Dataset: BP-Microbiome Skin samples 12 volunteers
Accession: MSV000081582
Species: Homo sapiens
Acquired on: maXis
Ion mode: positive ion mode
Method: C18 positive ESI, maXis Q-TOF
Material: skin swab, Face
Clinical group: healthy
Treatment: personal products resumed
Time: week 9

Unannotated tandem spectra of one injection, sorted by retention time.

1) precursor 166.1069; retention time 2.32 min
{"mz": [80.946, 90.911, 121.099, 131.071, 132.076, 148.970, 149.079, 149.959, 156.853, 159.945],
 "i": [45, 48, 16, 34, 61, 41, 100, 39, 5, 15]}

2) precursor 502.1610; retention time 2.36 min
{"mz": [97.050, 129.060, 137.060, 178.973, 206.056, 221.046, 235.144, 251.899, 257.097, 261.125, 263.131, 283.155, 294.169, 301.148, 317.088, 322.948, 328.225, 334.154, 335.161, 370.252, 382.030, 390.783, 411.116, 413.237, 453.119, 478.830, 497.234, 502.164],
 "i": [35, 35, 42, 29, 36, 46, 30, 44, 24, 26, 38, 20, 29, 30, 33, 20, 27, 22, 24, 26, 30, 22, 41, 18, 42, 35, 24, 100]}

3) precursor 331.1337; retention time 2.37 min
{"mz": [137.064, 149.061, 153.020, 165.030, 167.069, 173.126, 179.074, 185.075, 188.081, 200.138, 203.090, 205.050, 205.094, 224.045, 234.124, 241.138, 255.051, 271.146, 280.193, 284.243, 297.136, 301.169, 303.124, 304.143, 312.109, 313.091, 318.700, 331.138],
 "i": [27, 100, 33, 27, 88, 37, 36, 31, 21, 28, 20, 23, 33, 38, 23, 30, 18, 24, 30, 26, 28, 23, 28, 23, 24, 20, 37, 32]}

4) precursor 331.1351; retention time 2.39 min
{"mz": [105.036, 137.058, 142.118, 146.060, 149.060, 150.059, 165.158, 167.069, 168.073, 186.039, 188.078, 197.129, 205.098, 215.140, 219.097, 220.134, 222.115, 232.927, 237.108, 249.080, 250.132, 287.107, 295.233, 311.077, 313.206, 315.260, 326.197, 331.132],
 "i": [33, 27, 22, 26, 100, 66, 24, 25, 25, 33, 30, 24, 34, 32, 24, 24, 23, 34, 34, 34, 27, 26, 30, 31, 23, 25, 28, 82]}

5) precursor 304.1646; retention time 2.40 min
{"mz": [86.993, 101.073, 113.062, 137.058, 143.119, 156.077, 159.094, 161.061, 162.069, 170.058, 172.039, 186.109, 188.062, 191.064, 201.115, 205.102, 209.149, 226.889, 251.120, 251.202, 253.929, 257.143, 270.067, 272.949, 285.028, 286.281, 287.145, 289.107],
 "i": [92, 100, 59, 62, 64, 48, 70, 51, 77, 57, 53, 47, 68, 37, 64, 72, 32, 51, 54, 51, 40, 80, 36, 42, 56, 38, 49, 64]}

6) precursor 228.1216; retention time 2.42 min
{"mz": [97.997, 99.042, 111.080, 120.089, 122.059, 135.116, 149.058, 151.071, 158.963, 159.797, 169.121, 170.923, 178.049, 182.985, 205.110, 211.099, 211.130, 228.125],
 "i": [28, 54, 49, 44, 41, 38, 100, 43, 27, 5, 39, 18, 44, 50, 43, 36, 49, 54]}

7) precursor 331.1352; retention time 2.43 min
{"mz": [103.051, 105.030, 113.066, 120.078, 133.825, 136.075, 149.006, 149.062, 150.063, 186.169, 200.135, 201.045, 201.135, 205.013, 213.159, 223.135, 249.159, 275.125, 291.974, 292.079, 310.086, 313.209, 314.167, 314.200, 328.218, 329.147, 331.139],
 "i": [24, 27, 22, 28, 31, 27, 25, 100, 33, 27, 18, 37, 27, 33, 32, 35, 40, 21, 30, 30, 20, 20, 18, 29, 24, 45, 72]}

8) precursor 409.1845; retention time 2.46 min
{"mz": [110.060, 114.092, 116.888, 152.109, 153.125, 167.072, 183.146, 199.183, 210.116, 211.138, 219.091, 219.147, 251.123, 301.134, 316.985, 323.199, 328.124, 329.147, 337.677, 340.855, 344.167, 346.183, 359.246, 362.115, 389.240, 393.184, 407.133, 409.188],
 "i": [42, 34, 30, 26, 38, 31, 38, 64, 37, 54, 42, 27, 43, 28, 34, 33, 30, 51, 11, 28, 37, 33, 39, 38, 24, 38, 12, 100]}

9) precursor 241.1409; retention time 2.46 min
{"mz": [86.095, 125.835, 131.976, 132.102, 147.078, 148.982, 169.049, 190.959, 197.129, 197.146, 197.176, 205.161, 241.137],
 "i": [29, 28, 19, 85, 33, 36, 30, 33, 100, 43, 45, 15, 32]}

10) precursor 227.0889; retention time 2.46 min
{"mz": [83.043, 107.085, 134.067, 140.962, 149.058, 150.093, 155.074, 165.138, 181.047, 183.011, 190.133, 198.132, 209.054, 211.090, 211.115, 211.178],
 "i": [32, 13, 29, 5, 100, 51, 75, 43, 38, 37, 44, 26, 55, 45, 43, 20]}

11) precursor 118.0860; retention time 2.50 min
{"mz": [108.015, 118.086],
 "i": [13, 100]}

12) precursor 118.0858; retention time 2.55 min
{"mz": [100.999, 118.085],
 "i": [14, 100]}

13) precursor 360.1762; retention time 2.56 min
{"mz": [105.036, 134.076, 149.096, 155.115, 163.077, 192.046, 209.017, 210.076, 210.131, 220.072, 222.144, 255.102, 262.068, 292.915, 295.097, 309.142, 325.221, 333.167, 337.053, 341.219, 342.196, 343.098, 347.383],
 "i": [37, 15, 31, 35, 100, 27, 9, 23, 7, 24, 26, 24, 24, 33, 23, 10, 18, 27, 19, 24, 28, 19, 27]}

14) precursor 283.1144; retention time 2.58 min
{"mz": [86.098, 88.027, 120.078, 123.096, 130.085, 133.086, 137.143, 149.096, 156.079, 158.991, 165.020, 166.033, 166.097, 238.147, 238.997, 247.131, 251.083, 261.090, 265.137, 265.193, 266.148, 267.148, 273.169, 278.097, 283.117],
 "i": [23, 36, 28, 23, 28, 33, 34, 26, 26, 28, 31, 35, 21, 13, 29, 39, 41, 25, 60, 30, 23, 32, 26, 39, 100]}

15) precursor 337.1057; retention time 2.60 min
{"mz": [93.070, 97.103, 109.065, 112.109, 151.089, 171.119, 193.105, 211.051, 214.150, 223.135, 233.075, 235.775, 243.111, 247.176, 261.122, 273.228, 305.135, 305.913, 309.198, 319.105, 319.283, 321.186],
 "i": [36, 47, 29, 34, 51, 100, 19, 52, 12, 26, 39, 37, 25, 41, 34, 29, 9, 11, 37, 52, 34, 20]}

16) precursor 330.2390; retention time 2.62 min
{"mz": [85.030, 88.031, 102.090, 105.033, 120.075, 125.093, 131.087, 149.058, 154.005, 167.070, 173.092, 181.051, 199.096, 199.138, 213.157, 214.155, 222.162, 223.165, 234.093, 237.120, 243.096, 245.012, 245.084, 255.159, 263.115, 289.063, 293.089, 311.183],
 "i": [24, 32, 24, 33, 21, 31, 26, 100, 31, 34, 31, 21, 28, 42, 19, 30, 21, 25, 42, 20, 23, 30, 30, 25, 22, 26, 25, 23]}

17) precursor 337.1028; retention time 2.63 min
{"mz": [88.040, 114.092, 124.108, 143.118, 151.073, 156.865, 167.082, 208.067, 225.153, 237.111, 241.153, 256.180, 261.254, 264.102, 294.056, 298.106, 302.993, 319.279, 323.195],
 "i": [66, 42, 61, 59, 59, 47, 65, 35, 67, 42, 6, 47, 35, 26, 39, 44, 100, 34, 43]}

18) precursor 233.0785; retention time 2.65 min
{"mz": [176.018, 181.083, 186.106, 196.148, 199.102, 204.245, 209.089, 214.153, 215.125, 217.098, 233.076],
 "i": [30, 37, 40, 37, 38, 43, 40, 33, 38, 45, 100]}

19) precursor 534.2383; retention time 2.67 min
{"mz": [137.062, 169.072, 187.106, 193.083, 195.097, 211.074, 243.133, 271.101, 272.129, 283.157, 298.116, 309.114, 310.181, 316.118, 318.186, 334.136, 344.108, 348.146, 353.149, 376.174, 380.710, 382.920, 385.141, 463.190, 464.184, 475.122, 531.177, 531.957],
 "i": [48, 40, 50, 39, 46, 47, 50, 100, 64, 42, 38, 43, 45, 65, 52, 60, 38, 41, 42, 70, 41, 38, 58, 48, 41, 48, 41, 73]}

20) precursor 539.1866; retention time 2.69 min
{"mz": [110.066, 132.985, 171.141, 176.041, 181.045, 183.114, 185.007, 193.094, 205.118, 231.113, 266.131, 275.029, 280.129, 294.090, 297.180, 312.770, 323.238, 331.032, 335.161, 336.086, 336.141, 345.122, 375.129, 417.153, 519.010, 521.745, 537.247, 539.185],
 "i": [18, 12, 11, 16, 12, 12, 22, 12, 11, 13, 14, 16, 12, 13, 13, 14, 12, 14, 12, 17, 12, 10, 11, 11, 12, 12, 12, 100]}

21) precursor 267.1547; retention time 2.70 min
{"mz": [98.985, 100.048, 111.078, 121.075, 140.078, 161.060, 167.105, 175.099, 176.144, 178.097, 179.181, 181.086, 188.921, 191.958, 209.123, 213.113, 230.883, 230.950, 231.123, 232.134, 234.891, 244.182, 249.108, 251.240, 267.159],
 "i": [12, 48, 47, 43, 38, 30, 44, 40, 41, 29, 36, 50, 43, 57, 26, 40, 15, 38, 100, 55, 40, 40, 29, 15, 100]}

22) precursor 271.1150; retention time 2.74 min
{"mz": [86.096, 105.050, 126.107, 130.085, 140.069, 144.106, 222.156, 231.054, 235.174, 247.023, 253.109, 253.143, 254.039, 266.041, 269.091, 271.115],
 "i": [15, 17, 22, 20, 12, 22, 9, 16, 15, 20, 16, 5, 13, 7, 9, 100]}

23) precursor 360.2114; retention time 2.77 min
{"mz": [110.068, 141.884, 143.001, 163.072, 163.100, 201.121, 207.096, 213.121, 221.097, 223.076, 229.120, 249.105, 251.209, 254.160, 268.827, 277.951, 278.100, 287.130, 291.108, 314.093, 316.172, 331.130, 332.213, 341.197, 345.034, 351.023, 352.675, 358.218],
 "i": [28, 23, 23, 100, 21, 26, 15, 21, 21, 20, 19, 14, 11, 24, 38, 15, 19, 24, 19, 26, 22, 14, 22, 23, 21, 19, 23, 16]}

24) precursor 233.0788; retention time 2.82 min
{"mz": [111.045, 116.869, 117.071, 120.084, 121.062, 141.106, 173.082, 186.123, 191.955, 199.096, 201.073, 208.948, 209.060, 215.178, 217.069, 217.110, 217.136, 218.107],
 "i": [28, 35, 26, 27, 15, 35, 20, 19, 18, 12, 21, 22, 5, 3, 6, 100, 25, 19]}

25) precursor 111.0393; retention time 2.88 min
{"mz": [96.006, 99.007, 105.014],
 "i": [100, 33, 81]}

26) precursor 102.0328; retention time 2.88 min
{"mz": [79.017, 88.023, 97.029, 99.031, 100.034],
 "i": [45, 73, 100, 47, 36]}

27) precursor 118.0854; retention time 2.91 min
{"mz": [85.206, 118.085],
 "i": [22, 100]}

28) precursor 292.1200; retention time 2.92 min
{"mz": [119.095, 122.025, 132.067, 133.012, 136.091, 153.088, 155.105, 157.052, 164.133, 165.084, 171.094, 185.118, 203.074, 210.154, 224.018, 228.100, 239.172, 247.117, 257.036, 259.109, 259.150, 274.105, 274.165, 275.118, 275.203, 276.197, 277.169, 292.120],
 "i": [48, 50, 26, 29, 36, 85, 36, 26, 35, 37, 33, 33, 100, 47, 29, 38, 29, 39, 33, 36, 36, 86, 57, 31, 30, 32, 35, 81]}

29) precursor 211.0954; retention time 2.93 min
{"mz": [105.035, 133.972, 134.090, 149.057, 149.074, 150.059, 165.882, 175.098, 175.146, 180.076, 193.172, 194.994, 195.118, 206.139],
 "i": [88, 49, 65, 34, 38, 39, 57, 44, 39, 35, 42, 36, 100, 32]}

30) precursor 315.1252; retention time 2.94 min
{"mz": [109.100, 120.106, 125.060, 133.067, 149.058, 151.033, 159.091, 167.105, 188.078, 195.099, 221.091, 246.111, 249.092, 251.171, 255.096, 258.079, 261.170, 277.991, 278.860, 279.138, 281.905, 286.053, 289.107, 292.021, 294.073, 299.136, 303.221, 305.097],
 "i": [42, 65, 42, 54, 100, 42, 62, 44, 44, 22, 38, 50, 32, 39, 35, 45, 65, 38, 48, 78, 26, 38, 23, 32, 46, 43, 28, 21]}

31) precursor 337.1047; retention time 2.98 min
{"mz": [109.067, 110.068, 120.080, 121.051, 121.084, 133.088, 136.065, 155.053, 165.087, 169.887, 175.132, 177.116, 187.070, 201.078, 205.098, 223.135, 232.954, 274.074, 279.165, 295.141, 298.068, 301.165, 319.167, 319.274, 320.296, 321.086, 335.154, 337.107],
 "i": [26, 29, 20, 28, 28, 18, 20, 23, 29, 28, 22, 25, 21, 23, 20, 24, 36, 22, 20, 19, 20, 19, 20, 24, 21, 25, 26, 100]}

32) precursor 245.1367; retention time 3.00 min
{"mz": [99.044, 125.095, 133.991, 143.104, 171.110, 189.116, 224.953, 245.134],
 "i": [20, 17, 2, 22, 14, 27, 18, 100]}

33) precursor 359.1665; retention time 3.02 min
{"mz": [100.076, 105.035, 111.082, 123.052, 143.937, 147.117, 157.062, 163.074, 165.087, 189.086, 199.179, 201.092, 207.084, 217.118, 226.159, 227.174, 228.062, 235.144, 261.029, 277.176, 313.913, 317.141, 323.009, 323.177, 331.210, 331.260, 341.109, 359.168],
 "i": [6, 8, 7, 7, 6, 10, 9, 15, 7, 8, 7, 7, 7, 7, 9, 8, 6, 11, 8, 8, 8, 7, 6, 6, 9, 8, 7, 100]}

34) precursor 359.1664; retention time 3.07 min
{"mz": [94.081, 105.032, 151.076, 163.073, 164.074, 181.048, 199.188, 208.939, 211.146, 223.141, 227.173, 258.185, 298.140, 299.116, 313.002, 313.188, 317.059, 323.077, 325.156, 327.185, 327.217, 328.088, 341.234, 343.149, 345.226, 356.242, 357.189, 359.164],
 "i": [29, 34, 28, 33, 31, 50, 20, 29, 27, 25, 29, 26, 28, 24, 23, 23, 23, 26, 21, 31, 24, 29, 29, 32, 31, 32, 26, 100]}

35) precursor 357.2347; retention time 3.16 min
{"mz": [89.058, 90.066, 91.053, 102.065, 107.058, 133.086, 142.097, 149.059, 155.099, 177.110, 178.118, 180.087, 188.102, 199.123, 205.896, 221.138, 239.142, 243.145, 265.160, 287.160, 296.190, 298.106, 340.206, 340.715, 341.209, 345.233, 349.743, 351.204],
 "i": [55, 20, 18, 19, 20, 81, 22, 19, 24, 39, 18, 19, 20, 19, 21, 47, 25, 23, 23, 21, 19, 24, 100, 21, 20, 21, 23, 19]}

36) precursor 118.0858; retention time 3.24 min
{"mz": [117.065, 118.087, 118.170, 118.337],
 "i": [17, 100, 6, 7]}

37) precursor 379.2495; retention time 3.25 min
{"mz": [107.069, 127.123, 133.087, 134.081, 139.047, 166.088, 171.102, 177.114, 182.056, 191.061, 199.125, 216.086, 219.118, 221.143, 223.165, 232.075, 232.130, 271.199, 292.946, 295.688, 298.268, 331.214, 362.220, 362.724, 363.227, 364.222, 370.729, 371.217],
 "i": [40, 43, 60, 43, 53, 47, 40, 58, 48, 43, 57, 42, 51, 65, 54, 36, 36, 40, 37, 50, 36, 43, 100, 60, 57, 38, 53, 41]}

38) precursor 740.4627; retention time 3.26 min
{"mz": [133.087, 156.062, 167.072, 184.070, 197.076, 201.118, 231.134, 233.051, 247.129, 256.062, 267.050, 271.048, 295.100, 310.191, 312.053, 335.176, 351.176, 369.186, 390.689, 483.251, 501.218, 518.119, 579.642, 625.305, 648.239, 701.813, 738.027, 740.469],
 "i": [40, 38, 31, 32, 31, 30, 30, 37, 36, 42, 32, 38, 32, 33, 53, 31, 34, 41, 33, 44, 36, 30, 42, 49, 31, 51, 45, 100]}

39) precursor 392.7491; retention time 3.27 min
{"mz": [86.098, 89.060, 101.079, 111.069, 124.080, 133.087, 149.028, 151.042, 153.123, 177.110, 211.164, 221.138, 238.021, 241.070, 243.149, 284.177, 287.197, 309.194, 311.036, 311.176, 327.070, 331.109, 353.669, 362.222, 375.265, 378.329, 384.239, 385.317],
 "i": [14, 53, 16, 22, 19, 65, 14, 19, 16, 100, 14, 30, 16, 23, 16, 14, 14, 15, 18, 19, 19, 15, 18, 17, 14, 15, 25, 17]}

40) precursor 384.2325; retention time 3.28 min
{"mz": [89.061, 90.060, 117.086, 119.032, 133.089, 155.102, 164.102, 168.106, 175.072, 177.112, 178.139, 190.117, 195.119, 199.119, 203.068, 221.150, 233.118, 243.148, 258.108, 291.136, 325.096, 325.192, 333.203, 335.719, 339.129, 347.227, 370.210, 377.733],
 "i": [93, 40, 36, 33, 100, 51, 37, 45, 34, 83, 45, 44, 32, 78, 45, 79, 47, 47, 36, 42, 52, 42, 36, 45, 36, 44, 53, 47]}

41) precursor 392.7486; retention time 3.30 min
{"mz": [80.053, 84.043, 89.060, 107.083, 113.138, 133.086, 151.037, 153.096, 155.097, 164.102, 166.086, 167.072, 168.101, 177.111, 178.113, 192.074, 197.042, 199.123, 220.072, 221.134, 243.158, 295.128, 306.070, 358.681, 359.220, 384.233, 384.734, 391.094],
 "i": [25, 19, 54, 23, 20, 100, 22, 20, 18, 24, 28, 23, 19, 19, 19, 23, 26, 21, 18, 32, 18, 20, 19, 22, 21, 42, 23, 20]}

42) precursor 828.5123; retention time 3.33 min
{"mz": [89.059, 132.069, 133.086, 175.093, 177.112, 203.124, 223.159, 235.876, 261.916, 263.908, 309.203, 311.193, 359.110, 391.215, 393.263, 403.220, 410.127, 469.157, 549.094, 579.263, 610.578, 737.627, 791.358, 812.486, 825.282, 825.970, 826.289, 828.512],
 "i": [40, 17, 31, 19, 42, 27, 20, 18, 19, 17, 16, 16, 18, 18, 20, 17, 18, 20, 17, 21, 17, 17, 21, 18, 25, 20, 31, 100]}

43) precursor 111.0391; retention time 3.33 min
{"mz": [90.525, 98.513, 99.512, 99.526, 103.303, 109.514],
 "i": [47, 100, 46, 25, 4, 58]}

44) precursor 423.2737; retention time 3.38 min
{"mz": [89.059, 111.094, 133.086, 137.062, 169.085, 194.115, 199.124, 208.133, 210.088, 210.116, 221.159, 226.177, 230.150, 231.098, 254.135, 266.163, 271.126, 298.168, 316.115, 329.227, 345.159, 368.239, 384.228, 406.249, 407.245, 414.758, 415.268, 416.233],
 "i": [49, 44, 64, 44, 50, 39, 45, 66, 53, 54, 50, 50, 46, 51, 52, 50, 51, 52, 55, 46, 48, 52, 41, 100, 49, 49, 73, 51]}

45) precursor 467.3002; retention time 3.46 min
{"mz": [89.059, 102.064, 133.085, 139.054, 159.091, 177.013, 177.112, 199.129, 200.135, 221.145, 232.138, 239.141, 256.176, 265.164, 295.694, 309.701, 331.098, 337.064, 372.934, 406.744, 418.226, 450.111, 450.268, 450.782, 458.793, 459.282, 459.791, 461.250],
 "i": [100, 31, 72, 31, 29, 32, 80, 34, 32, 70, 30, 38, 42, 73, 32, 30, 32, 36, 29, 37, 34, 30, 30, 50, 48, 81, 63, 35]}

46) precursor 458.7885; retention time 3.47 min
{"mz": [89.056, 130.051, 133.087, 141.094, 177.100, 190.120, 199.135, 205.115, 221.132, 235.940, 243.148, 248.158, 265.163, 274.182, 274.973, 283.165, 285.115, 305.145, 316.932, 325.074, 404.158, 406.239, 407.743, 418.962, 428.171, 443.761, 450.267, 450.769],
 "i": [31, 29, 67, 34, 32, 31, 39, 29, 39, 41, 100, 38, 38, 50, 31, 30, 29, 29, 35, 34, 30, 30, 30, 33, 37, 35, 38, 37]}

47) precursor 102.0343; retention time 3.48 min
{"mz": [79.017, 84.958, 88.023, 97.031, 97.048],
 "i": [96, 49, 100, 84, 68]}

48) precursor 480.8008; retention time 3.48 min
{"mz": [89.059, 102.074, 124.075, 133.086, 140.071, 151.042, 156.072, 166.064, 177.114, 178.115, 195.127, 199.127, 221.135, 240.074, 240.160, 265.163, 287.177, 291.923, 292.109, 309.183, 314.234, 327.200, 331.199, 390.905, 438.263, 451.272, 472.289, 472.773],
 "i": [29, 20, 25, 28, 20, 19, 20, 19, 100, 19, 21, 19, 47, 22, 21, 24, 18, 21, 20, 24, 19, 21, 20, 21, 19, 26, 41, 46]}

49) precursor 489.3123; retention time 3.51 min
{"mz": [78.890, 86.096, 89.059, 102.068, 131.050, 133.083, 133.118, 146.092, 177.114, 187.097, 219.135, 221.141, 232.131, 258.105, 258.958, 274.179, 277.106, 306.195, 318.140, 385.219, 388.076, 450.271, 472.786, 473.299, 480.794, 481.300, 483.280, 483.771],
 "i": [40, 43, 40, 38, 37, 100, 37, 39, 40, 49, 53, 40, 46, 42, 38, 40, 37, 42, 36, 39, 38, 39, 65, 37, 62, 62, 55, 40]}

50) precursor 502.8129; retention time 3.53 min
{"mz": [89.058, 102.070, 109.096, 115.085, 117.090, 117.107, 133.086, 134.091, 155.097, 164.102, 177.113, 178.120, 208.141, 221.137, 243.151, 265.162, 294.687, 295.688, 318.182, 335.110, 353.216, 358.011, 372.877, 398.118, 481.312, 481.814, 500.279, 502.812],
 "i": [68, 20, 25, 20, 29, 24, 100, 23, 24, 23, 65, 21, 24, 31, 30, 30, 24, 21, 23, 23, 23, 23, 23, 21, 20, 23, 21, 20]}

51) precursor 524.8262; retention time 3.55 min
{"mz": [87.039, 89.059, 102.064, 105.009, 111.076, 114.090, 133.086, 146.092, 149.021, 155.097, 161.093, 177.114, 177.138, 178.119, 199.063, 199.126, 221.137, 230.144, 242.144, 243.151, 251.111, 265.160, 397.235, 432.233, 463.779, 501.654, 516.306, 516.830],
 "i": [27, 92, 28, 30, 30, 41, 100, 34, 33, 30, 27, 50, 47, 33, 29, 29, 81, 28, 34, 29, 27, 33, 38, 30, 32, 37, 49, 28]}
